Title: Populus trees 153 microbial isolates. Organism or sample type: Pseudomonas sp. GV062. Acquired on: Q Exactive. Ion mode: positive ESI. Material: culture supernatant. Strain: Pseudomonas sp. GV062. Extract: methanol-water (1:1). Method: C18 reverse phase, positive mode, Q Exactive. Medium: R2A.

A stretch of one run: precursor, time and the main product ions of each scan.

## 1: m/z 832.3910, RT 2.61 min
485.2725=100
495.2568=67
513.2673=61
320.1280=38
254.1139=34
832.3882=28
382.1724=27
400.1835=24
467.2621=18
272.1242=18

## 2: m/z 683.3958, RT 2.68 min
118.0863=100
211.1443=37
183.1494=28
197.1286=26
342.2390=19
225.1236=9
342.2044=5
399.2244=4
324.1919=3

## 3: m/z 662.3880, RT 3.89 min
277.1662=100
234.1240=40
390.2504=38
249.1712=29
229.1549=8
278.1697=7
362.2554=6
342.2391=6
391.2537=5

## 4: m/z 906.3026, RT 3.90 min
674.2234=100
537.1519=44
692.2344=37
493.1276=32
641.1744=23
656.2114=22
511.1366=21
630.2333=20
563.1932=18
675.2271=17

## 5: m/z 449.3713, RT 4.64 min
449.3716=100
432.3451=45
390.3233=24
331.2750=17
407.3498=17
373.2968=14
415.3184=12
433.3483=8
391.3260=5
408.3532=3

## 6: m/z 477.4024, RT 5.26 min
477.4028=100
460.3761=47
418.3543=24
359.3060=17
435.3810=16
401.3278=14
443.3497=11
461.3791=7
419.3578=4
436.3839=2

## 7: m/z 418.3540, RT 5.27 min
418.3546=100
359.3062=52
401.3281=27
239.2052=16
289.0095=9
333.9896=9
360.3095=6
402.3315=3
376.3330=3
192.1134=2

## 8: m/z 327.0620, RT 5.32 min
128.0529=100
327.0627=96
172.0428=69
130.0488=41
129.0563=39
173.0464=36
190.0322=34
174.0387=31
191.0357=29
146.0271=28

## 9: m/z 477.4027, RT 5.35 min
477.4030=100
460.3763=43
418.3545=22
435.3811=16
359.3061=14
401.3282=13
443.3498=9
461.3794=7
239.2056=3
419.3581=3

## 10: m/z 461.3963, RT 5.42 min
461.3967=100
385.3217=40
252.2129=29
444.3700=22
402.3483=14
427.3435=7
252.7145=7
386.3252=6
445.3738=4
403.3516=2

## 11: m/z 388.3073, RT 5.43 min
388.3074=100
329.2591=68
252.2130=64
371.2808=29
252.7145=19
330.2624=9
372.2844=3
253.2157=3
371.2568=3

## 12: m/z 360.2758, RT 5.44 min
360.2763=100
301.2278=70
343.2499=29
252.2130=27
252.7146=10
302.2311=8
343.2745=7
213.0661=4
344.2529=4
253.2166=2

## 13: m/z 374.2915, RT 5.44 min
374.2919=100
315.2435=70
252.2130=39
357.2653=29
252.7145=13
316.2469=8
358.2683=5
253.2163=2

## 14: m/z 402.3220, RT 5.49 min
385.3214=100
252.2130=86
402.3228=45
343.2749=30
252.7148=27
386.3247=16
385.2969=14
385.2703=3

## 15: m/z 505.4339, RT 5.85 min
505.4339=100
488.4074=47
446.3855=24
463.4120=17
387.3371=15
429.3590=14
471.3808=10
489.4106=8
447.3888=4
464.4153=3

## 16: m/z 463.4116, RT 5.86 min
463.4122=100
387.3372=32
253.2207=24
446.3856=20
404.3639=12
253.7224=10
429.3594=6
388.3406=6
447.3894=4
405.3668=3

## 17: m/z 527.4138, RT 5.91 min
527.4161=100
253.2207=57
510.3895=49
468.3677=40
485.3947=17
253.7224=15
511.3923=9
469.3707=5
493.3623=5
451.3408=4

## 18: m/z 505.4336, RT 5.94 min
505.4341=100
488.4075=44
446.3856=23
463.4121=17
387.3372=14
429.3591=13
471.3810=10
489.4107=8
447.3890=4
464.4154=3

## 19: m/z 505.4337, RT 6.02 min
505.4344=100
488.4078=43
446.3857=21
463.4125=17
387.3373=13
429.3595=12
471.3813=10
489.4109=9
447.3898=4
464.4158=4

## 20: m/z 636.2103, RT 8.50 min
333.9894=100
378.9872=38
289.0095=35
292.9264=12
300.0020=8
334.9924=7
330.0361=7
293.0047=4
379.9894=4
307.0201=4

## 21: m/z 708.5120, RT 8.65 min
551.3288=100
607.3918=67
495.2663=63
552.3320=20
663.4541=15
608.3954=14
496.2702=8
439.2033=5
